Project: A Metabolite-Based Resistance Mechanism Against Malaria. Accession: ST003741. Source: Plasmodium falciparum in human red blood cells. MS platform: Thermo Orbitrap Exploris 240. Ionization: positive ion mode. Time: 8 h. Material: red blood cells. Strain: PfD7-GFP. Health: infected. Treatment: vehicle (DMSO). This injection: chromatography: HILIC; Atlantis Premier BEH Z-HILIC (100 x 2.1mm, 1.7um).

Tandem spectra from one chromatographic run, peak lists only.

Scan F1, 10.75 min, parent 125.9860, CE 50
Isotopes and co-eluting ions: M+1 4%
108.045 100
94.479 39
46.351 35
99.447 31

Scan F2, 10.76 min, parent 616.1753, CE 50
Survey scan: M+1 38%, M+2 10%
557.166 100
616.180 96
498.148 57
497.146 52
132.883 27
210.045 27
483.120 26
291.032 26
179.905 24

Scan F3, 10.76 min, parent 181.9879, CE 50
139.123 100
72.019 54
98.033 45
46.966 42

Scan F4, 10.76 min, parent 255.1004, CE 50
166.890 100
58.659 91
50.815 89

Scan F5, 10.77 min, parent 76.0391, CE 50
76.039 100
40.050 91
41.658 85

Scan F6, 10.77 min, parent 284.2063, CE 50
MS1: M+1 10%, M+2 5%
95.154 100
90.181 97
124.174 85
247.768 81
56.560 81
59.176 79

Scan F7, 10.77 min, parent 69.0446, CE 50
69.045 100
57.748 18

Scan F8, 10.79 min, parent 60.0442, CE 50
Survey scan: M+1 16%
60.044 100
43.018 36
42.034 1

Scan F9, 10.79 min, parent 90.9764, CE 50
60.141 100
88.499 95
43.697 93
40.292 89
68.753 85

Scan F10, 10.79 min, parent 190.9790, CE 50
105.962 100
49.863 97
75.580 95
73.037 93
47.976 87
59.338 84
46.877 79

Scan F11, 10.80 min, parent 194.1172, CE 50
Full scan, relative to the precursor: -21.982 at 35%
135.044 100
194.118 55
58.065 36
107.049 21
95.902 11

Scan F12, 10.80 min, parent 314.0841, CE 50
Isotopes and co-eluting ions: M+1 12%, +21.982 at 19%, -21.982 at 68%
55.307 100
71.196 97
115.003 91
60.391 84
163.845 83
94.505 76
146.469 75

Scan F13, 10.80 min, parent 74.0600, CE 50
46.065 100
74.060 9

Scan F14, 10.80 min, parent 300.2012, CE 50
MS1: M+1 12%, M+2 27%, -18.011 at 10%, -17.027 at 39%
260.181 100
266.427 97
106.534 91
137.150 83
122.522 80

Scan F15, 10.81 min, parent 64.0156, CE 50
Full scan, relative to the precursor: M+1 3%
45.994 100

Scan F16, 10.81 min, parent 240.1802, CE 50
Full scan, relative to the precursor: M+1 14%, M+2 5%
180.181 100
55.762 99
76.276 87
105.758 86
69.225 85
67.482 79

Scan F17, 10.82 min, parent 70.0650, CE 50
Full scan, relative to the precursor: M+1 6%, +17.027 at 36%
70.065 100
63.034 17

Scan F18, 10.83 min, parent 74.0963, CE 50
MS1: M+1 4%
74.096 100
46.065 10

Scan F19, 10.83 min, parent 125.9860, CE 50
108.045 100
62.591 48
94.658 41
68.437 40
41.836 39
87.288 38

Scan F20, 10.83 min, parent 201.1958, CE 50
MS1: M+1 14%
58.065 100
47.996 35
94.096 35
136.888 32
111.991 32
121.121 30
83.005 26

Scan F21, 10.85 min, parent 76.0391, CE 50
41.066 100
65.096 89
74.111 89

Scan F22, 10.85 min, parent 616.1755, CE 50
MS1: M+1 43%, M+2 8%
616.178 100
557.163 80
498.149 70
497.146 47
85.016 23

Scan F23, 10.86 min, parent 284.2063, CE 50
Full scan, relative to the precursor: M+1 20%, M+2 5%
61.612 100
153.399 94
94.564 82

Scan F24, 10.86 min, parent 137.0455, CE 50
137.046 100
42.434 11

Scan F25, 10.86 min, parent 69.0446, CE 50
69.045 100
58.180 13
50.137 12
40.258 12
55.200 12

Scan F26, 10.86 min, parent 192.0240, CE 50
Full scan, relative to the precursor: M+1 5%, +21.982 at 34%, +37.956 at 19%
63.747 100
106.826 90
147.931 86

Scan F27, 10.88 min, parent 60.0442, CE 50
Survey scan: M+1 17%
60.044 100
43.018 35
42.034 2
51.004 1

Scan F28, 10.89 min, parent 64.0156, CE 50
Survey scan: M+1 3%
45.182 100

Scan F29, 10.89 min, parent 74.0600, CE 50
46.065 100
74.060 9

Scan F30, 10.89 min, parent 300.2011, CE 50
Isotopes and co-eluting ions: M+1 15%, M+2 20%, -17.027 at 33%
56.902 100
82.881 92
151.346 89
